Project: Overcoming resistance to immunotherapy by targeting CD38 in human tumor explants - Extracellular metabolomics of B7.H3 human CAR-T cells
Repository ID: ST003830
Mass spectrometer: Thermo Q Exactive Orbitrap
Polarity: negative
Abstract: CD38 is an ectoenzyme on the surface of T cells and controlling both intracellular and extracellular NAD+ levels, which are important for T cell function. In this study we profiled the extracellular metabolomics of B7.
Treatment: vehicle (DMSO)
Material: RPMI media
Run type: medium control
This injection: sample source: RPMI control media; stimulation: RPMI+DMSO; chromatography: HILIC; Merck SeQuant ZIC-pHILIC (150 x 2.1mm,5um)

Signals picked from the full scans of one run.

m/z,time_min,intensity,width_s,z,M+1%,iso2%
232.924,17.97,6.0e5,23,-,-,-
779.733,17.99,2.2e6,7,-,-,-
885.697,17.99,9.9e5,7,-,-,-
830.052,17.99,9.7e5,5,-,-,-
808.062,17.99,6.6e5,7,-,-,-
747.247,17.99,5.6e5,5,-,-,-
737.418,17.99,4.9e5,5,-,-,-
800.230,17.99,4.5e5,9,-,-,-
122.972,17.99,4.2e5,10,-,-,-
162.983,17.99,3.9e5,8,-,-,-
905.692,18.01,1.2e6,9,-,-,-
727.251,18.01,4.6e5,8,2,144,-
799.728,18.03,2.0e6,8,-,-,-
587.796,18.03,1.9e6,9,-,-,-
832.713,18.03,1.5e6,9,-,-,-
938.677,18.03,6.8e5,6,-,-,-
780.233,18.03,6.0e5,8,-,-,-
534.814,18.03,6.0e5,9,-,-,-
662.776,18.03,5.6e5,8,-,-,-
674.269,18.03,5.4e5,7,-,-,-
682.256,18.03,5.0e5,5,2,73,-
715.758,18.03,4.5e5,6,-,-,-
568.303,18.03,4.4e5,7,-,-,-
162.937,18.03,2.6e5,9,-,-,-
746.746,18.04,2.4e6,9,1,26,-
461.836,18.04,2.4e6,7,-,-,-
409.356,18.04,1.3e6,9,-,-,-
787.719,18.04,9.4e5,6,1,42,-
924.683,18.04,8.8e5,6,-,-,-
376.370,18.04,7.9e5,10,-,-,-
641.282,18.04,7.3e5,6,2,108,-
564.798,18.04,6.7e5,8,-,-,-
694.265,18.04,6.6e5,5,2,126,-
880.695,18.04,6.1e5,5,-,-,-
621.286,18.04,5.9e5,9,-,-,-
893.684,18.04,5.1e5,5,-,-,-
860.701,18.04,3.8e5,5,-,-,-
712.754,18.04,3.2e5,7,-,-,-
163.016,18.04,2.9e5,8,-,-,-
681.755,18.06,1.9e6,7,1,19,-
648.767,18.06,1.7e6,7,1,23,-
668.763,18.06,1.5e6,8,-,-,-
500.823,18.06,1.5e6,10,-,-,-
342.883,18.06,1.4e6,10,-,-,-
701.750,18.06,1.4e6,7,-,-,-
754.734,18.06,1.4e6,5,-,-,-
356.374,18.06,1.4e6,8,-,-,-
302.890,18.06,1.0e6,10,-,-,-
807.714,18.06,9.1e5,5,-,-,-
868.687,18.06,5.3e5,3,-,-,-
774.730,18.06,5.3e5,7,-,-,-
815.702,18.06,4.9e5,6,-,-,-
818.716,18.06,4.8e5,7,-,-,-
901.670,18.06,4.2e5,5,-,-,-
322.886,18.06,3.8e5,10,-,-,-
200.957,18.06,3.5e5,12,-,-,-
649.269,18.06,3.4e5,6,2,116,-
723.745,18.06,3.1e5,6,-,-,-
262.916,18.06,2.6e5,13,-,-,-
575.788,18.08,1.8e6,7,-,-,-
962.641,18.08,1.4e6,7,-,-,-
689.742,18.08,1.3e6,6,-,-,-
595.784,18.08,1.3e6,7,1,27,-
603.771,18.08,1.1e6,7,-,-,-
795.706,18.08,8.6e5,7,-,-,-
762.721,18.08,8.6e5,5,1,31,-
670.762,18.08,5.4e5,7,-,-,-
218.926,18.08,5.2e5,13,-,-,-
629.273,18.08,4.7e5,5,-,-,-
803.693,18.08,4.6e5,8,-,-,-
394.859,18.08,4.3e5,12,-,-,-
542.801,18.08,3.7e5,5,-,-,-
384.357,18.08,3.7e5,8,-,-,-
940.658,18.08,3.3e5,7,-,-,-
790.703,18.08,3.0e5,8,-,-,-
244.917,18.08,2.8e5,10,-,-,-
856.677,18.10,2.1e6,8,-,-,-
750.712,18.10,1.8e6,9,-,-,-
469.823,18.10,1.3e6,9,-,-,-
636.758,18.10,1.1e6,7,1,39,-
684.739,18.10,9.7e5,8,-,-,-
656.753,18.10,9.6e5,6,1,38,-
664.741,18.10,8.3e5,7,-,-,-
709.737,18.10,7.4e5,6,1,56,-
697.728,18.10,7.2e5,7,1,36,-
717.724,18.10,7.1e5,6,-,-,-
583.775,18.10,7.0e5,8,1,59,-
742.722,18.10,6.8e5,7,-,-,-
858.675,18.10,4.0e5,5,-,-,-
686.738,18.10,3.6e5,6,-,-,-
286.896,18.10,3.5e5,12,-,-,-
293.898,18.10,3.3e5,5,-,-,-
372.877,18.10,3.2e5,8,-,-,-
752.711,18.10,3.1e5,5,-,-,-
728.728,18.10,2.6e5,5,-,-,-
288.895,18.12,2.0e6,13,-,-,-
328.888,18.12,1.4e6,14,-,-,-
477.810,18.12,1.1e6,8,1,27,-
391.842,18.12,1.0e6,9,-,-,-
978.614,18.12,7.1e5,8,-,-,-
591.762,18.12,6.7e5,7,1,36,-
417.343,18.12,5.4e5,9,-,-,-
364.361,18.12,4.8e5,6,-,-,-
705.715,18.12,4.7e5,7,1,56,-
725.711,18.12,3.9e5,8,-,-,-
758.699,18.12,3.8e5,6,-,-,-
312.893,18.12,3.8e5,10,-,-,-
622.763,18.12,3.3e5,9,-,-,-
768.685,18.12,3.3e5,8,-,-,-
222.923,18.14,1.7e6,14,-,-,-
872.650,18.14,1.3e6,8,-,-,-
184.929,18.14,9.3e5,17,-,-,-
134.973,18.14,8.7e5,7,-,-,-
485.797,18.14,8.2e5,7,1,41,-
611.759,18.14,7.5e5,6,-,-,-
888.624,18.14,7.2e5,8,-,-,-
599.749,18.14,6.7e5,6,1,47,-
700.712,18.14,5.5e5,9,-,-,-
638.737,18.14,3.7e5,9,-,-,-
272.900,18.14,3.7e5,13,-,-,-
425.330,18.14,3.3e5,8,-,-,-
627.734,18.14,3.1e5,8,1,61,-
558.776,18.14,3.1e5,6,-,-,-
100.982,18.14,2.9e5,9,-,-,-
660.719,18.16,1.8e6,9,1,16,23
371.846,18.16,1.8e6,8,1,21,-
766.686,18.16,1.2e6,9,-,-,-
516.797,18.16,9.4e5,10,-,-,-
782.659,18.16,9.3e5,9,-,-,-
161.957,18.16,8.7e5,16,-,-,-
652.732,18.16,7.6e5,6,-,-,-
596.745,18.16,4.9e5,8,-,-,-
399.829,18.16,4.7e5,8,-,-,-
672.727,18.16,4.3e5,10,-,-,-
244.918,18.16,3.7e5,8,-,-,-
388.852,18.16,3.7e5,12,-,-,-
607.735,18.16,3.6e5,5,1,54,-
994.588,18.16,3.6e5,6,-,-,-
680.717,18.16,3.5e5,8,-,-,-
206.928,18.16,3.3e5,13,-,-,-
433.317,18.16,3.1e5,7,-,-,-
890.623,18.16,3.0e5,7,-,-,-
874.650,18.16,3.0e5,6,-,-,-
729.676,18.16,2.6e5,9,1,44,-
702.712,18.16,2.6e5,7,-,-,-
594.746,18.18,1.8e6,9,-,-,-
532.771,18.18,1.0e6,12,-,-,-
379.833,18.18,7.8e5,8,1,40,-
493.784,18.18,7.8e5,8,1,36,-
904.596,18.18,5.5e5,9,-,-,-
716.687,18.18,4.3e5,9,-,-,-
410.833,18.18,4.1e5,12,-,-,-
668.706,18.18,4.1e5,7,-,-,-
713.702,18.18,3.6e5,7,1,69,-
534.769,18.18,3.6e5,10,-,-,-
669.706,18.18,3.5e5,6,-,-,-
800.631,18.18,2.9e5,6,-,-,-
440.802,18.20,1.1e6,8,-,-,-
610.721,18.20,1.0e6,9,-,-,-
300.872,18.20,8.9e5,12,-,-,-
344.862,18.20,8.0e5,12,-,-,-
162.947,18.20,6.8e5,22,-,-,-
441.801,18.20,5.7e5,8,-,-,-
626.696,18.20,5.6e5,10,-,-,-
798.633,18.20,5.2e5,9,-,-,-
501.770,18.20,4.8e5,8,1,41,-
814.606,18.20,4.6e5,14,-,-,-
654.710,18.20,3.6e5,10,-,-,-
684.682,18.20,3.4e5,8,1,49,-
306.867,18.20,3.0e5,6,-,-,-
718.685,18.20,2.8e5,8,-,-,-
570.728,18.22,1.9e6,13,-,-,-
504.755,18.22,1.8e6,13,-,-,-
140.939,18.22,1.0e6,17,-,-,-
676.694,18.22,1.0e6,9,1,23,26
548.745,18.22,7.8e5,13,-,-,-
506.753,18.22,6.0e5,12,-,-,-
196.906,18.22,5.7e5,15,-,-,-
572.726,18.22,5.6e5,12,-,-,-
692.668,18.22,5.5e5,10,1,30,39
119.001,18.22,5.4e5,19,-,-,-
426.807,18.22,4.8e5,12,-,-,-
360.836,18.22,3.8e5,10,-,-,-
615.724,18.22,3.7e5,9,-,-,-
612.720,18.22,3.4e5,9,-,-,-
588.700,18.22,3.1e5,14,-,-,-
732.659,18.22,3.1e5,9,-,-,-
920.571,18.22,2.9e5,12,-,-,-
509.758,18.22,2.8e5,14,-,-,-
304.869,18.24,1.5e6,15,-,-,-
586.702,18.24,8.6e5,14,-,-,-
141.973,18.24,7.4e5,21,-,-,-
404.825,18.24,4.3e5,13,-,-,-
202.940,18.24,4.1e5,17,-,-,-
456.776,18.24,2.6e5,14,-,-,-
320.843,18.26,1.2e6,16,-,-,-
216.915,18.26,6.8e5,19,-,-,-
238.897,18.26,4.7e5,15,-,-,-
282.887,18.26,4.6e5,16,-,-,-
420.800,18.26,3.8e5,13,-,-,-
